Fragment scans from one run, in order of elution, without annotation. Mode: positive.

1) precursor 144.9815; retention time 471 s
121.9656:1000
144.9793:582
74.9750:109
84.9586:109
133.9553:86
127.0764:80
123.9652:57
82.9360:54

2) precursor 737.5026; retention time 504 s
737.5032:1000
734.5486:25
717.5367:15
147.0443:14
716.5236:14
733.5635:14
525.1227:14
125.0263:12
282.9124:12
302.2894:11
598.8395:11
681.3950:10
597.9565:9
258.2513:8
439.0847:8
733.3677:8
491.2753:8
614.2063:8
734.9606:8
453.1401:7
734.8600:7
562.3000:7

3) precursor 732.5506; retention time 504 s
732.5406:1000
715.5240:578
177.1130:451
580.6812:451
265.1028:437
83.0842:380
520.7075:366
113.1370:338
319.0061:338
447.0647:338
186.0731:324
133.0856:310
562.1176:296
601.2344:282
301.2739:268
407.8198:268
563.9276:253
650.2379:239
607.7762:225
716.5448:211
694.4698:197
726.4790:197

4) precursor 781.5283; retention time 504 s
781.5300:1000
693.9913:134
715.5126:123
95.0845:94
609.1072:94
285.1065:80
490.6618:77
346.1954:71
647.0665:71
693.9330:66
218.0022:63
723.8522:60
772.9626:60
512.0052:54
673.4740:54
625.9639:51
302.2724:49
504.5091:49
737.5074:46
375.9004:43
611.0399:43
778.5726:43

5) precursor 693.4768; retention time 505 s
693.4767:1000
690.5265:55
689.5142:18
178.1223:18
623.1900:10
671.4844:9
364.8956:9
317.9124:8
630.0419:8
690.4210:8
688.4062:7
222.9446:6
413.2537:6
681.4584:6
273.0220:6
522.2432:6
223.1425:6
471.9447:6
539.9800:6
569.7724:6
691.5256:6
117.0672:6

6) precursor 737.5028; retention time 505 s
737.5000:1000
457.1321:41
658.9771:41
460.0911:36
546.8718:35
200.8645:33
337.0979:33
449.3886:33
733.5631:33
217.1660:31
693.4539:31
257.2495:29
266.9915:29
379.8460:29
473.0466:29
477.7942:29
589.1435:29
679.5699:29
716.5171:29
312.2901:26
371.2196:26
459.9384:26

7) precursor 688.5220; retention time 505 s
688.5210:1000
671.4939:167
456.0154:138
193.0516:134
133.0843:126
301.3084:104
89.0477:100
175.0999:100
367.7078:100
397.7622:100
457.8311:97
121.9563:93
122.0341:93
560.0583:93
484.8381:89
583.2429:89
672.5190:89
665.9279:86
412.0299:82
482.9766:82
552.7278:82
674.4879:82

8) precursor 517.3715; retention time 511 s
517.3787:1000
444.1636:106
514.4305:106
469.2570:94
122.9866:90
183.0391:78
472.9276:73
430.0072:69
260.1566:65
265.1110:65
383.2256:57
417.2963:57
269.8343:49

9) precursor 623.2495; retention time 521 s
623.2546:1000
605.2324:146
545.2272:136
573.2180:119
500.2024:76
606.2565:71
491.2156:68
563.2137:65
265.9375:61
513.1881:58
546.2289:56
436.1916:51
582.0710:51
607.2620:48
246.9118:46
459.1991:46
402.1982:45
447.1907:45
472.2110:45
499.2272:45
620.3846:45
464.2494:43

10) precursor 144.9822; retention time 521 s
121.9661:1000
144.9838:562
131.9609:239
84.9585:223
123.9622:147
122.0178:131
111.9504:88
103.9521:80
130.9404:60
113.8897:48

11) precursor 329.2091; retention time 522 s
329.2068:1000
307.0446:198
240.1292:151
288.0274:151
245.1636:143
169.9617:130
255.0582:118
327.2711:92
132.0860:84
305.0460:80
307.9870:80
183.0361:71
179.0031:67
223.1226:67
262.9811:67
292.8005:67
276.0710:63
301.9287:63
177.0199:59
195.0239:59

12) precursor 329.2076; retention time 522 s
329.2082:1000
79.0229:120
260.9309:117
267.0165:117
321.2453:117
323.0085:117
226.9565:113
193.9644:106
202.9233:106
229.0483:106
303.9479:106
238.8913:99
131.0264:91
323.2145:91
276.8852:88
147.1167:84
284.8673:84
227.0836:80
280.9840:77
298.9015:77
185.9846:73
223.9316:73

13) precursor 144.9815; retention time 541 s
121.9656:1000
144.9831:524
123.9661:140
131.9614:97
86.0238:67
135.9829:61
104.0457:51
125.9548:49
123.9479:30
132.9620:30

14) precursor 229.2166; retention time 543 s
229.2179:1000
191.1750:130
219.1046:126
85.1008:115
181.9536:99
226.1213:99
131.1039:95
117.0900:91
134.9525:91
173.0459:75
107.0876:67
127.9146:47

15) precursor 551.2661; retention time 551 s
551.2663:1000
549.2463:148
533.2465:93
449.2352:77
420.2255:55
435.2183:53
433.2152:51
463.2165:47
523.2711:40
461.2400:32
437.2479:31
527.9926:31
421.2046:29
483.8228:29
182.0808:28
210.1104:28
522.7032:28
534.2611:28
453.9498:27
473.7733:27
473.2022:25
433.0448:24

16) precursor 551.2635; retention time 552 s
551.2674:1000
549.2564:262
533.2726:248
538.4778:148
319.9467:124
531.5062:104
147.0422:97
372.8759:97
521.2467:94
536.9982:94
182.0814:87
436.9692:87
527.9894:87
536.9781:87
246.9280:84
299.1431:84
405.2060:84
422.2137:84
434.2374:84
508.8239:84
518.2220:81
433.2344:77

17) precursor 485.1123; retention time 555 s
485.1158:1000
207.0372:50
305.1300:47
437.7646:47
432.2636:45
462.0015:43
383.2276:42
457.0436:42
459.6843:42
137.0561:39
375.1712:39
481.8427:39
434.2746:37
463.5099:37
376.1608:35
445.1014:35
448.9100:35
223.0663:34
225.0479:34
461.9249:34
372.1006:32
412.9233:32

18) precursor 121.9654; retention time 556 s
121.9659:1000
79.0514:89
97.9912:51

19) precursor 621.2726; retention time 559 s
621.2737:1000
519.2318:184
547.2243:161
521.2453:135
549.2554:132
434.2090:126
433.2007:121
474.2108:102
461.2004:96
593.2820:85
464.2201:78
340.9890:69
448.2256:65
548.2308:65
462.2039:61
164.9618:59
577.2767:59
594.2756:58
447.2181:56
463.2487:50
432.2074:48
477.2271:48

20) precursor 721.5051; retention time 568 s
721.5099:1000
281.1774:68
542.3937:68
521.8699:62
133.1019:53
125.0284:43
492.2206:41
293.9198:40
333.2514:40
461.0858:37
687.8151:37
136.0070:36
153.0226:36
668.2229:36
719.3579:36
125.9872:34
308.9814:34
619.5250:33
645.4851:33
476.9779:31
520.2343:31
285.8912:30

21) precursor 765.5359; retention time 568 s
765.5366:1000
551.2035:111
148.0311:107
453.8952:99
721.5093:99
148.0504:92
375.8710:88
710.0529:80
262.8721:76
619.9717:76
188.8341:73
300.8534:73
760.0302:73
500.9242:69
532.0106:65
644.1890:57
447.9094:53
413.8525:50
762.6061:46

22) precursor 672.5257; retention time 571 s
672.5306:1000
89.0615:274
326.8790:183
123.0789:177
183.0419:177
456.8012:171
133.0846:152
97.0983:146
135.0922:146
289.8909:146
221.1372:134
222.0037:134
307.1071:134
329.3039:128
342.8946:128
213.1114:122
655.4910:122
584.2590:116
359.0432:110
372.1105:104
440.0522:104
525.2235:98

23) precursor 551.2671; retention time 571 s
551.2670:1000
533.2780:230
473.2310:150
460.2429:130
479.2501:113
534.2383:113
463.2382:107
449.1926:100
508.2375:97
275.1620:93
183.0002:90
377.1747:90
447.2212:90
329.1468:83
461.2599:80
445.2368:77
461.2263:73
218.9947:70
435.2192:70
467.2602:70
521.2645:70
436.9638:67

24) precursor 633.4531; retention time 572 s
633.4593:1000
205.9356:47
412.8794:34
225.0412:33
169.0695:30
425.4389:29
573.3467:29
95.0108:24
631.4063:24
239.0428:23
563.2608:23
506.9901:21
303.0356:18

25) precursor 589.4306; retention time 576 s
589.4330:1000
177.0526:73
192.9404:55
243.9501:53
263.9830:53
335.0880:49
389.8771:49
404.9327:45
586.9116:45
546.4084:40
586.4782:38
372.2309:36
119.0909:34
314.9032:32
583.7253:32
237.1060:30
376.2407:26
462.9211:26

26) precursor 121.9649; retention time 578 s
121.9655:1000
87.0335:120
113.9615:91
107.9500:66

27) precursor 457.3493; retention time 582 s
457.3538:1000
429.3836:124
235.1166:115
428.6794:111
369.7986:107
412.9379:107
455.2738:107
157.9779:90
189.0127:85
263.9111:85
103.9768:77
391.9721:68
455.5534:68
443.2849:60

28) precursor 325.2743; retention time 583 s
325.2712:1000
173.9243:113
302.8658:95
89.0584:91
272.0286:88
323.1864:84
304.9385:51

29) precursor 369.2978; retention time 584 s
369.2954:1000
137.0548:92
255.9244:76
367.1267:55

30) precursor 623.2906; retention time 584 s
623.2907:1000
605.2731:391
549.2430:192
551.2601:146
531.2425:136
475.2175:109
521.2609:109
552.2643:91
477.2202:88
560.2429:88
487.2453:81
550.2627:81
581.5735:81
200.9679:78
462.2203:78
396.9341:76
381.2175:73
517.2304:73
185.9470:71
513.7747:71
542.6439:66
445.1098:63

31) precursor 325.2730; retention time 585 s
325.2714:1000
323.1508:327
264.0855:110
303.1221:98
239.0804:95
209.1097:90
85.0499:84
262.9750:81
97.1010:78
267.2799:72
309.0452:72
215.9712:58
281.0713:58
286.9371:58
290.8772:55
123.0440:52
249.0625:49
300.9747:43

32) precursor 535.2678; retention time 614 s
535.2753:1000
419.2211:221
447.2162:188
434.2501:177
507.2831:129
435.2501:116
420.2281:79
448.2174:79
507.2534:74
405.2137:72
436.2645:59
419.9776:55
520.2393:53
361.9896:50
493.1828:46
302.1591:44
404.1554:44
521.2487:42
406.2181:39
433.2458:39
464.3381:39
193.8801:37

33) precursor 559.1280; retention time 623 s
559.1297:1000
226.0477:83
525.7087:66
183.9784:57
279.1499:44
513.0115:44
357.0732:42
177.0164:41
552.4901:41
486.9169:39
532.9940:39
400.9890:37
521.1355:37
532.0395:37
223.0894:35
245.9683:35
366.8095:35
422.8700:35
535.2702:35
556.4545:30
557.3551:30
393.3188:28

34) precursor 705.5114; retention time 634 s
705.5099:1000
450.3499:69
347.8198:61
603.4076:59
309.1358:57
476.9263:54
85.1020:52
565.1961:52
663.3702:52
142.0102:49
699.2569:47
303.0910:44
200.8617:42
407.8745:42
523.7719:42
644.8525:42
444.7073:37

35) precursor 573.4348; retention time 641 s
573.4339:1000
93.0672:85
571.3193:69
513.3867:52
550.9566:52
213.9594:47
317.1010:44

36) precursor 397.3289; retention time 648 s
397.3315:1000
287.9348:123
366.7776:75
231.0837:72
168.0810:56
334.0019:56
288.0048:50
395.2255:47
381.8818:39

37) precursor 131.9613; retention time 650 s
121.9666:1000
97.0145:166
122.9722:134
131.9598:86
100.9396:83
105.9458:54
123.9631:45
104.9518:41

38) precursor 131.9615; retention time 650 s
121.9663:1000
131.9595:257
100.9387:79

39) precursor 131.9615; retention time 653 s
121.9645:1000
98.9473:70
106.0145:63
114.0490:61
123.9666:54
131.9614:47

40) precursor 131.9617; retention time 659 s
121.9659:1000
131.9624:294
123.9695:117
125.9481:113
103.9554:110
107.9427:91
120.9534:91
87.0999:71
103.9374:58
115.9627:42

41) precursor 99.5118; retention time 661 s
97.0077:1000
88.0029:233
80.9305:96
78.9979:88

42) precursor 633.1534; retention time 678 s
165.9893:1000
269.0012:977
373.0895:837
446.8433:698
125.0641:581
371.0974:558
227.1507:535
209.0107:512
372.1017:512
631.1370:512
587.2032:465
225.0629:442
284.1068:419
206.1677:395
356.0690:395
476.7956:395
282.0474:372
288.0092:372
337.1057:372
359.0459:372
448.7516:372
166.8662:302

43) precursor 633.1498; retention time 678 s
633.1508:1000
373.1075:80
371.0945:68
357.0677:65
225.0462:49
446.1277:43
372.1022:42
356.0677:38
355.0686:33
300.0717:32
301.0606:31
284.7916:30
297.0835:30
298.0910:27
299.0836:27
566.3970:25
630.2203:25
284.8163:24
353.2061:24
614.7919:24
325.1255:23
497.2490:23

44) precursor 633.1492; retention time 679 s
633.1475:1000
356.0798:41
223.0677:38
575.8945:35
373.1000:34
225.0451:33
353.0114:32
266.0727:31
597.2341:30
501.7571:29
149.0317:28
481.8325:28
443.8216:27
270.2140:25
316.7239:25
581.3105:25
549.0150:24
598.5687:24
608.9280:24
613.4818:24
323.0210:23
375.1036:23

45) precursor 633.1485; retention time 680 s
633.1484:1000
150.0215:74
490.1075:69
80.9463:67
351.0073:67
125.0305:63
309.9399:58
343.8753:58
381.1424:58
386.9143:58
335.1406:49
429.2001:49
526.7775:49
210.1229:47
301.0355:47
457.4356:47
527.0529:47
627.2991:47
630.2981:47
459.9031:45
338.0150:43
377.8471:40

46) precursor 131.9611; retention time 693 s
121.9654:1000
131.9606:213
121.9454:97
107.9426:72
96.9933:66
103.9470:59
123.9642:53
123.9352:38

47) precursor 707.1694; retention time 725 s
707.1680:1000
356.0648:36
373.0994:32
225.0506:26
447.1163:26
372.1066:26
446.1267:24
300.0664:22
430.0806:21
580.3659:17
287.0080:17
301.0581:17
695.4291:16
297.1038:15
705.2238:15
224.9873:14
486.9265:14
167.0535:13
354.9716:13
498.2422:13
535.0709:13
299.0550:13

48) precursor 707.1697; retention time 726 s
707.1667:1000
373.0944:57
299.0619:53
301.0609:30
703.4149:30
499.7527:27
448.0703:25
673.4581:25
197.2243:24
357.0624:24
427.1190:23
690.4871:23
662.1668:21
202.0603:20
641.4138:20
297.0745:19
223.0662:18
229.9826:18
283.0229:18
301.1333:18
605.5089:18
119.9578:17

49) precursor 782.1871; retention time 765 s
782.1918:1000
371.0999:88
101.1025:79
779.4840:79
149.0004:54
286.0206:54
363.1550:52
559.0426:48
373.0939:46
462.8028:43
123.0789:42
252.1514:42
354.2365:42
372.0892:42
373.0650:42
362.0245:40
151.0183:37
185.0456:36
152.9783:34
410.2329:34
567.3108:34
572.1827:34

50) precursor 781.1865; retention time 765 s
781.1875:1000
373.1067:79
371.0970:74
356.0597:63
226.0402:57
372.1001:50
355.0680:47
302.0631:33
301.0581:31
299.0628:31
285.0052:28
207.0321:26
303.0274:26
505.0887:26
357.0667:25
167.0511:24
223.0653:24
374.0999:19
228.9899:18
296.0875:18
611.4739:18
345.9854:17

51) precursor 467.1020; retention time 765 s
467.1049:1000
342.7693:118
173.9788:106
295.1685:98
320.8222:89
339.1953:89
223.0570:81
162.9264:69
361.0443:69
425.2695:65
465.2049:65
427.0681:53

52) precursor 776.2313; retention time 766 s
285.0080:1000
371.1026:802
359.0291:735
223.0633:661
372.1064:645
357.0638:537
281.0495:521
300.0562:479
225.0328:397
373.0918:397
283.0210:364
295.1070:364
226.0434:355
447.1130:355
90.9805:347
445.1223:347
355.0616:322
287.0110:314
297.0847:314
299.0633:289
209.0156:264
319.2626:264

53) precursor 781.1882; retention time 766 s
781.1860:1000
299.0665:99
223.0634:56
372.0932:56
371.0960:46
225.0426:38
227.0421:38
300.0623:38
282.0477:33
429.0959:33
779.5270:33
447.1115:30
483.3525:30
226.0284:29
738.8784:29
779.4592:29
779.4892:28
167.0579:26
258.0158:26
342.9928:26
614.3423:26
561.9478:25

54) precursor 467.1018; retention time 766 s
467.1035:1000
362.0318:159
189.0120:81
237.1175:81
182.0251:69
307.1502:69
140.0785:66
252.8900:66
297.9366:57
335.2211:57
268.9973:54
272.9278:51
302.0724:48
465.0140:48
465.2513:48
225.0598:45
448.9923:45
464.2816:45
421.2222:39
165.0930:33

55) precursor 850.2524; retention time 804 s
355.0709:1000
371.1028:886
299.0625:877
225.0421:733
285.0117:508
359.0321:437
356.0715:407
372.0950:398
167.0543:360
445.1194:360
297.0771:271
807.9916:271
281.0492:220
224.0585:216
207.0275:208
373.0932:208
361.0291:203
355.0246:191
360.0405:186
446.1301:165
223.0632:153
227.0381:153

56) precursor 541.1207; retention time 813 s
541.1215:1000
505.1176:167
301.0652:108
361.0081:108
417.0402:105
167.0567:97
202.0900:84
338.1855:76
271.0930:59
97.1016:57
300.0656:55
313.1256:55
400.2006:53
137.0905:49
283.0230:49
299.3032:49
345.9977:49
492.2711:49
109.1031:46
147.0443:46
149.0713:46
381.1544:46

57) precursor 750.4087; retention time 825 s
709.3813:1000
711.3789:492
710.3862:293
712.3838:78
750.4137:55
694.3567:52
487.1801:45
249.1708:44
693.3428:44
281.0755:38
713.3765:34
581.3569:33
219.0929:31
695.3347:27
473.1561:27
679.3342:27
707.9186:27
633.4548:26
271.1273:25
290.2105:25
747.5280:24
181.0779:23

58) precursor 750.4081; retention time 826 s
709.3804:1000
710.3860:479
711.3806:418
712.3910:210
693.3511:80
694.3655:55
750.4093:48
219.0941:44
257.0472:43
653.3168:40
487.1804:35
471.1436:31
631.4208:31
473.1348:28
709.4648:28
713.3980:27
255.0398:24
530.4262:24
695.3510:23
331.1421:22
696.3634:22
747.5130:22

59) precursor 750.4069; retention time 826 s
709.3799:1000
711.3810:364
710.3821:340
712.3823:191
693.3517:112
695.3476:58
713.3865:57
333.0654:45
471.1604:28
694.3506:26
331.1439:26
637.2913:26
695.2761:24
487.1546:21
431.1364:21
219.0932:20
487.1899:19
387.2189:18
255.1193:17
705.4978:17
546.8660:16
747.3578:16

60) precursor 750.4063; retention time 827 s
709.3825:1000
710.3825:572
711.3813:537
712.3831:160
693.3561:105
471.1507:55
331.1493:48
694.3523:45
487.1822:40
713.3915:39
271.0753:37
637.2942:33
709.2871:33
219.0951:32
472.1553:32
695.3506:31
631.4280:27
505.1878:23
679.3217:23
215.0108:22
225.1629:21
431.1214:21

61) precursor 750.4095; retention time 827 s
709.3817:1000
711.3865:491
710.3849:457
712.3875:155
693.3473:119
695.3486:63
331.1440:44
653.3296:36
487.1833:35
694.3538:33
191.1464:30
713.3813:25
335.0612:22
317.0321:21
696.3469:21
655.3157:20
505.1832:19
332.1433:18
638.2909:16
173.1337:16
637.2933:16
220.0962:15

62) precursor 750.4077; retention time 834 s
709.3835:1000
710.3873:478
711.3795:460
387.2074:264
219.0935:192
712.3879:143
695.3290:111
694.3460:104
696.3558:98
473.1543:90
333.0691:85
679.3151:81
693.3556:77
750.4179:77
371.1793:73
471.1454:73
713.3817:64
505.2149:60
625.4576:60
507.1985:58
265.1932:53
695.3787:53

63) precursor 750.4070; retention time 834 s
709.3780:1000
711.3793:513
710.3834:262
472.1652:179
441.2901:158
693.3564:126
331.1443:123
694.3474:123
471.1527:102
712.3857:102
397.1547:96
460.8708:91
301.0074:86
441.2417:80
317.0370:72
747.4760:72
91.0529:70
200.0731:70
209.1328:67
269.0986:64
523.2213:64
519.2630:61

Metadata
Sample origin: Citrus medica
MS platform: maXis 4G
Run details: strain: Citron; extract: ethanol; material: leaf
Data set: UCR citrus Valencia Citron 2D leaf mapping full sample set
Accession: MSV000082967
